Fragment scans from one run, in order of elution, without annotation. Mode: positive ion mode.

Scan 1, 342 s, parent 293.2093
mz,intensity
293.2077,100
277.2092,13
97.1040,10
291.1805,10
107.0883,10
135.0472,10
291.1204,10
231.0925,10
97.0650,9
207.1271,9
151.1224,9
275.2036,9
195.1331,8
253.1366,8

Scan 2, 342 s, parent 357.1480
mz,intensity
357.1492,100
163.0772,19
355.2870,13
158.9607,10
246.2353,10
105.0384,9
227.1389,9
317.1638,8
126.1396,8
162.0843,7
237.2238,7
263.2371,7
347.1443,7
355.2314,7

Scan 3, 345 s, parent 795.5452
mz,intensity
795.5491,100
793.4896,2
566.3494,2
676.7941,2
529.9625,2
519.3132,2
311.2322,2
471.1597,2
261.1509,2
163.1132,2
481.2227,2
512.2540,2
793.5596,2
470.0607,2

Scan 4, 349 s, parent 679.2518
mz,intensity
337.1040,100
365.1354,52
338.1079,19
366.1398,11
676.9100,3
339.1099,3
367.1431,3
676.3953,2

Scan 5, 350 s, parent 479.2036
mz,intensity
479.2082,100
339.2926,34
462.2848,19
477.3087,19
365.1429,13
216.0693,12
123.0774,11
165.0892,10
335.1807,9
257.0370,9
477.1631,9
423.1508,8
259.2581,8
125.0907,8

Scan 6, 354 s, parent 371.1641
mz,intensity
371.1609,100
369.2361,11
332.6974,8
353.2696,7
134.1067,7
272.2423,7
139.1038,7
95.0830,6
221.0662,6
217.1052,6
167.1106,5
133.1036,5
328.9594,5
349.0562,5

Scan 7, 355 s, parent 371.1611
mz,intensity
371.1609,100
369.2568,10
149.1312,7
164.0832,6
181.1587,6
159.1062,5
181.1249,5
151.1114,5
223.0582,5
356.0934,4
369.1773,4
127.1134,4
257.1270,4
333.1205,4

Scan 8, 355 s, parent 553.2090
mz,intensity
553.2056,100
149.0594,26
242.2845,6
365.1388,5
333.0945,4
193.1234,4
163.0816,4
239.1702,4
389.1480,4
189.0884,3
318.6774,3
277.1916,3
161.0946,3
112.9302,3

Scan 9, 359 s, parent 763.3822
mz,intensity
421.2321,100
365.1361,27
422.2358,25
321.1451,9
423.2450,4
146.9817,3
421.1656,3
419.1841,3
423.0952,3
221.0571,2

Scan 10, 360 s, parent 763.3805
mz,intensity
421.2335,100
365.1368,30
422.2382,22
321.1451,8
419.1823,8
221.0521,5
146.9810,4
423.2377,4
366.1399,3
421.1581,3
423.0978,2

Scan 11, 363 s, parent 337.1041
mz,intensity
337.1048,100
335.2216,11
335.1766,3
245.0692,1
259.1639,1
263.0938,1
165.0872,1
209.1617,1
273.1470,1
318.2343,1
153.0531,1
323.2498,1
203.0188,1
298.2345,1

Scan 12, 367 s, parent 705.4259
mz,intensity
705.4244,100
702.9470,23
703.4473,17
365.1349,10
133.0847,6
177.1125,5
89.0605,3
247.2067,3
694.9371,3
407.2079,2
366.1382,2
291.2310,2
265.1703,2
121.0643,2

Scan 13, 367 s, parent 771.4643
mz,intensity
771.4647,100
768.9861,24
769.4884,23
133.0851,5
89.0599,4
291.2307,3
144.0784,3
177.1112,3
760.4745,2
287.1441,2
375.1982,2
767.5225,2
551.3037,2
247.2088,1

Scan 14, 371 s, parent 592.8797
mz,intensity
592.8807,100
584.3677,40
133.0851,38
89.0601,34
247.2092,26
177.1109,22
584.8694,20
590.3944,18
589.3932,17
521.2971,14
232.1307,12
585.3708,11
221.1373,11
121.0667,11

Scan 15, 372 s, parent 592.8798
mz,intensity
592.8842,100
584.3632,51
89.0612,42
589.3920,36
590.3934,35
133.0854,35
584.8670,34
85.0989,29
127.1508,22
177.1128,20
144.0747,17
495.2498,17
247.2054,15
188.1004,14

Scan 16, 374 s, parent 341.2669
mz,intensity
341.2660,100
163.0763,17
339.1094,4
163.0481,2
323.2479,2
131.0625,2
105.0330,2
234.0235,2
339.1829,2
301.0024,2
155.1443,1
293.2112,1
315.1372,1
179.1451,1

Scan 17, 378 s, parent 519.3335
mz,intensity
517.3723,100
519.3346,45
517.2972,6
89.0614,4
508.8387,2
516.8606,2

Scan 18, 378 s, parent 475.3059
mz,intensity
473.3474,100
475.3080,32
473.2544,3
464.3175,2

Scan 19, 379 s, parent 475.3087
mz,intensity
473.3463,100
475.3069,64
464.3175,6
89.0593,3
133.0845,3
177.1116,3
472.3004,3
473.2663,3
188.1029,2
85.1019,2
144.0764,2

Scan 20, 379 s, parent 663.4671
mz,intensity
663.4653,100
661.4501,24
661.4036,9
184.0737,7
661.9062,6
365.1423,5
337.1041,4
133.0874,3
630.4091,2
629.8879,2
629.4022,2
371.2134,1
421.2321,1
341.9473,1

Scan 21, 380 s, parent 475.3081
mz,intensity
475.3095,100
473.3450,68
133.0857,7
85.1029,6
464.3154,4
99.1169,3
464.8123,3
144.0766,3
373.2107,3
165.0916,2
177.1130,2
473.2373,2
472.8273,2
210.1112,2

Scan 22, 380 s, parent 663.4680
mz,intensity
663.4656,100
661.4520,11
365.1363,3
661.8900,2
660.5300,1
337.1101,1
629.8931,1
305.2344,1
323.2562,1
660.4012,1
407.7580,1
133.0835,1
341.2002,1
363.2021,1

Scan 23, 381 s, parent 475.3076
mz,intensity
475.3069,100
473.3452,43
133.0845,8
89.0586,3
85.1006,3
177.1168,3
188.1045,2
464.3313,2
232.1269,2
472.8073,2
374.2150,2
199.1256,2
373.2154,1
464.8290,1

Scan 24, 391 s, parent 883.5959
mz,intensity
883.5963,100
879.6436,4
880.6491,3
133.0844,1
89.0602,1
881.6286,1
879.5543,1
881.5692,1
177.1122,1

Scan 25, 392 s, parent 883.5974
mz,intensity
883.5969,100
879.6416,4
880.6320,1
133.0844,1
751.5176,1

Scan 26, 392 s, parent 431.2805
mz,intensity
429.3197,100
431.2809,97
89.0600,5
177.1130,4
133.0859,4
85.1013,2

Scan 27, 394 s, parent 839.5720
mz,intensity
839.5710,100
836.6291,1
835.6229,1
89.0602,1

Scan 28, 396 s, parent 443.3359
mz,intensity
443.3346,100
389.1679,2
315.0969,1
333.1093,1
179.0685,1
259.0338,1

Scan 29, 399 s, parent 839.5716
mz,intensity
839.5723,100
835.6144,2
836.6241,2
445.2393,1
837.6297,1

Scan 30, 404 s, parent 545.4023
mz,intensity
545.4016,100
337.1090,2
487.3650,2
543.3878,2
186.9129,2
488.3748,1
343.2344,1
529.3733,1
133.0897,1
119.0867,1
198.2354,1
232.1374,1
338.8985,1
495.1623,1

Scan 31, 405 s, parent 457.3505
mz,intensity
457.3507,100
455.3510,19
207.1729,5
229.1580,5
437.3414,4
399.3058,3
189.1637,3
231.1752,3
233.1545,2
215.1428,2
455.2902,2
337.1057,2
177.1108,1
454.7997,1

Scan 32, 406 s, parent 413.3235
mz,intensity
413.3226,100
411.3033,3
411.2605,1
395.3798,1
147.8293,1
205.1305,1
95.0835,1
411.3835,1
281.2525,1
343.3149,1
204.1851,1
369.3099,1
408.9832,1
81.0688,1

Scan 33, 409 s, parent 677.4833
mz,intensity
677.4802,100
365.1357,10
337.0963,4
338.1229,2
355.2803,2
140.0716,2
365.2421,2
236.1096,2
367.1424,1
366.1311,1
675.5323,1
335.2074,1
89.0631,1
674.5670,1

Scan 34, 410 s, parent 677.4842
mz,intensity
677.4825,100
365.1390,10
337.1048,5
366.1433,3
226.9574,2
674.4539,2
675.4442,2
338.1101,1
254.8979,1
362.2712,1
85.1050,1
234.0899,1
293.2070,1
294.1635,1

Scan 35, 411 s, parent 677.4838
mz,intensity
677.4818,100
365.1375,18
337.1076,7
338.1018,3
366.1460,2
674.5292,2
619.4327,2
226.9498,2
314.2411,2
657.5165,1
675.4650,1
337.0460,1
162.0743,1
339.1049,1

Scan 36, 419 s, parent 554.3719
mz,intensity
554.3705,100
552.6662,4
133.0919,3
89.0614,3
186.1170,3
552.2963,3
537.4269,3
175.1304,3
442.3079,3
337.0924,2
551.3712,2
234.1919,2
225.1310,2
360.2140,2

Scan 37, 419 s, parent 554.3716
mz,intensity
554.3694,100
552.3528,4
551.3856,4
537.4354,4
158.9586,3
389.2518,3
186.1332,3
516.3428,3
447.2887,3
475.2729,2
501.3562,2
512.1999,2
441.3412,2
186.9107,2

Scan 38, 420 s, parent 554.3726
mz,intensity
554.3740,100
552.3569,7
117.0910,6
164.9315,4
537.4283,4
215.1503,4
510.3258,4
216.9283,3
515.3033,3
312.8722,3
552.4073,3
175.1322,3
499.3916,3
133.0874,3

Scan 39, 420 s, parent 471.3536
mz,intensity
453.3364,100
383.3299,45
454.3388,28
425.3394,27
451.3707,27
426.3224,22
243.1465,21
151.1512,19
251.1819,18
353.2637,18
458.2469,17
307.1031,16
107.9683,16
451.3439,16

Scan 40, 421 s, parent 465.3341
mz,intensity
465.3384,100
463.3040,11
463.2160,10
373.3230,5
287.2023,4
204.9304,4
188.0448,4
429.3037,4
203.1311,4
273.9857,4
239.1496,3
299.0607,3
101.0617,3
299.2422,3

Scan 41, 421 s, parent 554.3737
mz,intensity
554.3760,100
537.4365,7
455.3719,4
499.2258,4
538.3837,3
552.5939,3
551.7016,3
239.3037,3
506.3267,3
517.3350,3
331.2139,3
365.1322,3
450.9738,3
550.1246,3

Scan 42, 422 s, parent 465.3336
mz,intensity
465.3372,100
463.3002,19
463.3307,17
225.1781,12
449.3814,11
268.1842,10
233.0831,9
401.1625,9
81.0710,8
181.0859,8
113.0607,7
135.1138,7
239.1429,7
447.3068,7

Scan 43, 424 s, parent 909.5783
mz,intensity
909.5760,100
864.5648,13
863.5660,11
140.0679,7
905.6083,7
907.5991,6
158.9640,5
313.1616,5
264.9273,5
128.9507,4
906.6044,4
485.3174,4
634.8594,4
549.2842,4

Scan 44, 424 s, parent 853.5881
mz,intensity
853.5856,100
851.5370,13
849.6280,4
507.2901,4
295.0741,3
82.0717,3
200.9659,3
282.0875,3
288.9501,3
362.9216,3
459.7074,3
807.9958,3
851.6331,3
540.8950,3

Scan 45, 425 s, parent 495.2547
mz,intensity
495.2545,100
226.9491,32
439.1833,25
322.3457,17
127.1546,14
363.1825,14
341.3719,13
493.3495,13
285.2608,12
440.1663,11
493.2595,11
327.0596,10
460.2939,10
225.1724,10

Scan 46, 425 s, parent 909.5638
mz,intensity
905.6162,100
226.9507,95
863.5568,95
906.6363,81
810.3788,60
865.5866,59
840.1318,56
508.3414,54
248.2094,52
906.5241,51
907.6482,51
691.6176,49
210.1221,48
907.5308,48

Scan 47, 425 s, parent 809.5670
mz,intensity
809.5601,100
365.1338,5
495.2575,4
807.5127,3
668.4184,2
709.5178,2
113.1372,2
123.1137,2
453.4136,2
806.8344,2
465.3315,2
200.0967,2
402.9081,2
337.1132,2

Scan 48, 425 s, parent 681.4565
mz,intensity
365.1361,100
337.1050,66
681.4550,62
678.4758,20
366.1403,19
679.4831,16
677.4827,14
679.4291,14
338.1053,12
367.1353,8
647.3984,7
679.3728,6
554.3072,5
309.8209,4

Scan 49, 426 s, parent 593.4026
mz,intensity
593.4015,100
590.4307,89
591.4285,40
411.3614,25
412.3643,19
589.4320,9
393.3477,8
591.3254,7
394.3723,7
396.4037,6
590.3007,6
591.5403,5
261.1122,5
438.2403,4

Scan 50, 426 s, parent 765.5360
mz,intensity
765.5335,100
449.3026,12
450.3065,5
631.4223,3
451.3183,3
365.1361,2
762.5938,2
133.0827,2
763.4492,2
739.4717,2
763.5173,2
633.4536,1
315.8433,1
128.9510,1

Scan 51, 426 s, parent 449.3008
mz,intensity
449.3008,100
318.6877,7
239.1458,6
81.0702,6
105.0658,6
283.2247,5
316.1096,5
405.0135,5
265.1392,5
429.3716,5
223.1338,5
342.3188,5
447.3105,5
219.1716,4

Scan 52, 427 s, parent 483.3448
mz,intensity
483.3424,100
481.3818,16
389.2138,11
95.0511,11
481.4381,10
189.1717,9
459.1168,9
361.2100,9
403.2476,9
89.0566,8
368.0444,8
423.3851,8
283.2418,8
481.3340,8

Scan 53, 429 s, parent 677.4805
mz,intensity
677.4812,100
365.1376,15
337.1063,11
338.1064,3
366.1481,3
366.0615,2
200.9484,2
498.4261,1
547.4042,1
186.1172,1
674.5300,1
321.0034,1
366.1163,1
675.4267,1

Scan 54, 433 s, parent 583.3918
mz,intensity
583.3935,100
117.0912,3
567.4429,3
215.1436,2
429.2845,2
547.3685,2
550.8668,2
175.1330,2
574.3988,2
133.0707,2
487.3066,2
267.1592,2
371.2311,2
468.7935,2

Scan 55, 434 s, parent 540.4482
mz,intensity
540.4511,100
115.0784,57
523.4329,57
538.3149,54
336.9278,50
163.0791,49
177.1133,46
524.4160,46
164.9288,40
495.3239,40
130.1016,37
283.2606,37
181.0621,35
459.3137,35

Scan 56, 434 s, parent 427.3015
mz,intensity
427.3068,100
416.3036,10
120.1087,7
306.8851,6
213.1543,6
153.0493,5
226.9556,5
291.1861,5
129.0702,5
212.1548,5
89.0602,4
90.9792,4
287.1944,4
114.9249,4

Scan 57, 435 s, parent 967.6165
mz,intensity
967.6193,100
921.6096,13
963.6541,6
921.6750,6
882.9769,6
337.0175,5
921.5661,5
337.0902,5
240.1264,5
434.1380,5
922.6133,5
732.3198,4
965.6159,4
106.9484,4

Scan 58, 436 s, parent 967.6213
mz,intensity
967.6191,100
921.6201,10
922.6214,9
404.8406,4
226.9513,4
937.3069,4
963.6553,4
916.8294,3
299.1578,3
929.2730,3
234.1145,3
948.1362,3
965.6155,3
337.1300,3

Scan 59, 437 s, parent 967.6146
mz,intensity
967.6160,100
921.6136,27
922.6194,11
963.6631,11
964.6691,9
486.8355,7
294.1617,7
128.9539,6
196.1079,6
410.8625,6
519.3581,6
294.9160,6
591.2830,6
864.5780,6

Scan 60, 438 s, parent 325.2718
mz,intensity
325.2696,100
231.2041,7
250.1048,7
99.0463,7
145.1042,7
323.2681,7
235.2011,6
308.2954,6
87.0454,6
244.8657,5

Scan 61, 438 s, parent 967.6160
mz,intensity
967.6174,100
921.6197,17
601.2955,10
965.6063,8
226.9527,8
601.3346,7
285.0365,7
963.6221,7
927.0070,7
228.9560,7
239.1526,7
158.0220,6
535.1857,6
465.2347,6

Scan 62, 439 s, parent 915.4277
mz,intensity
601.3152,100
602.3127,31
789.9910,13
603.3209,10
315.0974,9
527.2405,6
226.9542,5
911.5968,5
913.5687,5
677.9664,5
601.2045,4
675.9866,4
163.0854,4
365.8257,4

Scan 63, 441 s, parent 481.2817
mz,intensity
481.2778,100
479.3146,17
254.9032,16
265.1238,12
281.0798,11
478.3778,10
479.2633,9
195.0470,9
443.3613,8
439.2172,7
474.0008,7
479.1791,7
402.3419,7
323.2883,6

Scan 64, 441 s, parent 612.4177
mz,intensity
612.4171,100
609.3325,12
186.1228,9
429.3766,7
610.4587,5
209.0612,5
609.8301,5
226.8871,5
609.9330,5
411.3545,5
261.2234,4
200.9466,4
221.1414,4
513.4502,4

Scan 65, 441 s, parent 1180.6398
mz,intensity
601.3120,100
602.3157,26
603.3275,15
226.9514,8
471.1801,7
1049.1901,5
391.2150,4
1156.7390,4
227.1188,3
545.2449,3
1091.8561,3
315.0987,3
1024.8450,3
1176.5114,3

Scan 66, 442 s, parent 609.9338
mz,intensity
607.4274,100
337.1118,72
608.3718,72
215.1512,67
201.9599,62
226.9532,59
164.9298,53
117.0842,48
131.0871,47
186.9122,47
573.4058,47
99.0813,45
193.0662,45
200.9571,45

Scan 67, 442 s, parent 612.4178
mz,intensity
612.4151,100
215.1555,7
609.4132,4
276.9582,4
601.9307,4
274.2043,4
175.1366,4
404.9150,4
81.0298,3
609.3386,3
610.5696,3
365.1065,3
610.3415,3
447.2914,3

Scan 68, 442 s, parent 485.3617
mz,intensity
483.3703,100
99.0816,90
482.2837,88
443.3106,63
133.0879,62
233.0835,58
158.1247,52
184.8914,48
333.1813,46
196.1052,44
288.8599,42
304.1712,42
319.2164,42
322.8933,42

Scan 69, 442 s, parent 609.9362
mz,intensity
607.4149,100
337.1170,68
608.2756,66
607.4630,52
175.1392,43
389.2646,39
608.4211,39
215.1431,37
341.3635,36
417.2452,36
606.9437,34
217.1294,33
606.6642,33
242.9413,32

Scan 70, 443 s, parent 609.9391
mz,intensity
215.1457,100
608.4128,100
609.9423,93
175.1293,92
607.4142,69
607.4583,65
101.0965,58
123.0491,53
273.2490,49
578.3648,47
104.8798,46
360.2524,46
601.4285,45
117.0865,43

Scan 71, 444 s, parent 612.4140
mz,intensity
612.4169,100
609.9333,4
337.1070,4
609.3419,3
609.4826,3
175.1294,2
117.0884,2
186.1211,2
101.0941,2
610.3528,2
503.3167,2
610.0373,2
609.4037,2
273.1741,2

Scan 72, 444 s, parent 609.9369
mz,intensity
302.2081,100
607.4194,97
117.0899,77
411.3621,74
175.1342,61
123.1180,59
404.9059,59
408.9527,59
228.9549,57
513.3414,57
200.9563,56
593.8243,54
386.7360,52
226.9574,51

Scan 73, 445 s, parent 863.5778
mz,intensity
863.5709,100
337.1092,18
212.1465,12
822.5748,12
158.9705,11
778.7694,11
519.3102,11
844.7030,10
144.9253,9
404.8100,9
430.9110,9
262.9128,8
581.4435,8
148.9323,8

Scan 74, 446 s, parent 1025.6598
mz,intensity
1025.6624,100
979.6507,9
980.6732,9
87.0446,8
796.6591,7
631.3898,6
1006.7502,6
531.8196,6
1021.6892,6
464.3524,6
338.1088,6
366.8094,5
611.4089,5
341.1373,5

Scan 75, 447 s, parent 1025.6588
mz,intensity
1025.6630,100
980.6710,9
979.6479,8
1023.5865,5
931.3489,5
300.1759,5
309.1389,5
626.0372,5
1021.5964,5
752.7450,4
977.2249,4
97.0639,4
763.0312,4
1023.6779,4

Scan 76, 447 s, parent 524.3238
mz,intensity
524.3310,100
521.3463,22
522.3208,12
288.2835,11
283.1530,10
230.1386,9
502.2971,9
289.1602,8
454.2405,8
225.1063,8
283.2597,8
388.8605,8
87.0471,7
341.1962,7

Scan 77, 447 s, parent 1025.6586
mz,intensity
1025.6565,100
1021.7017,6
979.6547,6
980.6694,4
1005.7029,4
433.1906,4
708.8511,4
760.7527,3
412.8308,3
1022.7299,3
241.1078,3
415.2249,3
93.0753,3
824.9282,3

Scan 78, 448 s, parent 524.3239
mz,intensity
524.3284,100
112.0850,12
522.6086,11
522.3192,10
313.2188,9
81.0310,8
265.9016,7
123.1107,7
522.4429,7
357.1804,7
522.3518,7
140.0710,6
481.2215,6
301.1664,6

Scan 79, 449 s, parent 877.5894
mz,intensity
877.5850,100
365.1313,12
309.2973,8
330.9478,8
642.2644,7
294.9409,7
158.9608,7
873.0879,7
873.6329,7
874.5471,7
164.9354,6
578.7867,6
112.0731,6
499.3516,6

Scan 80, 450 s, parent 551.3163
mz,intensity
551.3161,100
451.2585,12
337.1073,12
549.2960,11
463.2469,10
493.2394,10
507.3372,8
528.9827,7
549.3619,7
200.9560,7
452.2647,7
159.1014,6
163.0016,6
316.7779,6

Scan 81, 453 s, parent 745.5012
mz,intensity
745.5048,100
226.9514,12
742.4281,7
507.3511,7
389.1756,7
352.6520,6
736.5263,6
333.2897,6
725.4957,6
235.1893,5
472.8945,5
742.8658,5
263.1634,5
200.9479,5

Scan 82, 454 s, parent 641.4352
mz,intensity
641.4375,100
638.9604,8
337.1067,7
639.3823,6
117.0931,6
639.4594,6
332.2850,4
215.1480,4
387.0842,4
349.1639,3
638.7426,3
135.1168,3
175.1297,3
556.9260,3

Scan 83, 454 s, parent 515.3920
mz,intensity
515.3915,100
469.2637,9
477.3234,9
211.1537,8
151.0778,8
90.9781,7
244.9891,7
233.1764,7
139.1059,7
512.4026,7
512.4820,7
452.1976,6
171.1013,6
388.9793,6

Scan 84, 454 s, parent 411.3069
mz,intensity
411.3070,100
216.9148,18
123.1146,15
101.0265,14
186.0105,12
302.2884,11
309.2578,11
155.0578,8
398.2692,8
186.2182,8
258.0479,7
242.2972,7
109.1009,7
160.0451,7

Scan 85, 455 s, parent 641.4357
mz,intensity
641.4345,100
175.1331,5
638.9628,3
337.1070,3
639.4518,3
509.9612,2
117.0878,2
487.3336,2
226.9513,2
639.6083,2
467.3117,2
305.1574,2
244.1642,2
325.2132,2

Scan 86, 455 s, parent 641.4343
mz,intensity
641.4366,100
639.4408,4
325.2000,3
117.0902,2
638.9505,2
273.1783,2
630.4410,2
175.1361,2
244.1640,2
186.1237,2
365.1389,1
630.9438,1
523.3873,1
337.1002,1

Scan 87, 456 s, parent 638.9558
mz,intensity
175.1362,100
117.0930,78
636.2960,71
636.3486,62
325.1964,59
400.1306,55
482.2744,52
81.0328,51
341.2329,51
475.3066,49
226.9480,48
487.3614,48
186.1276,47
219.0514,45

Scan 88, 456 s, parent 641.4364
mz,intensity
641.4364,100
638.9559,5
117.0915,3
233.1744,2
186.1252,2
215.1483,2
639.4634,2
630.9414,2
325.1878,2
639.4287,1
631.4530,1
447.2904,1
244.1626,1
175.1331,1

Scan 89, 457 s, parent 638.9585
mz,intensity
117.0938,100
325.2006,69
233.1767,45
337.1048,45
562.3591,43
637.4069,39
360.2575,36
187.0959,35
273.1868,34
638.9586,34
81.0302,32
624.2504,31
364.9359,30
567.4007,30

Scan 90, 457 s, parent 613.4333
mz,intensity
613.4293,100
611.4110,7
331.1709,6
454.7391,6
213.1041,5
216.1488,5
313.2780,5
585.8724,5
365.1350,5
333.1701,4
609.8293,4
428.3658,4
84.9412,4
408.3773,4

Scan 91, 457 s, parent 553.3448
mz,intensity
553.3479,100
550.6337,21
551.6496,17
551.3213,15
87.0449,14
550.4050,13
488.3864,8
224.0586,8
258.1570,8
514.1220,7
90.9781,7
111.0836,7
539.3427,6
550.3701,6

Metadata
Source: Homo sapiens
Mass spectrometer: maXis
Study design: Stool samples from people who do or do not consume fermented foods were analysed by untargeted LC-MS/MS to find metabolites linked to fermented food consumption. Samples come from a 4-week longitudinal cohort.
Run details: material: feces
Dataset: Danone fermentation study
MassIVE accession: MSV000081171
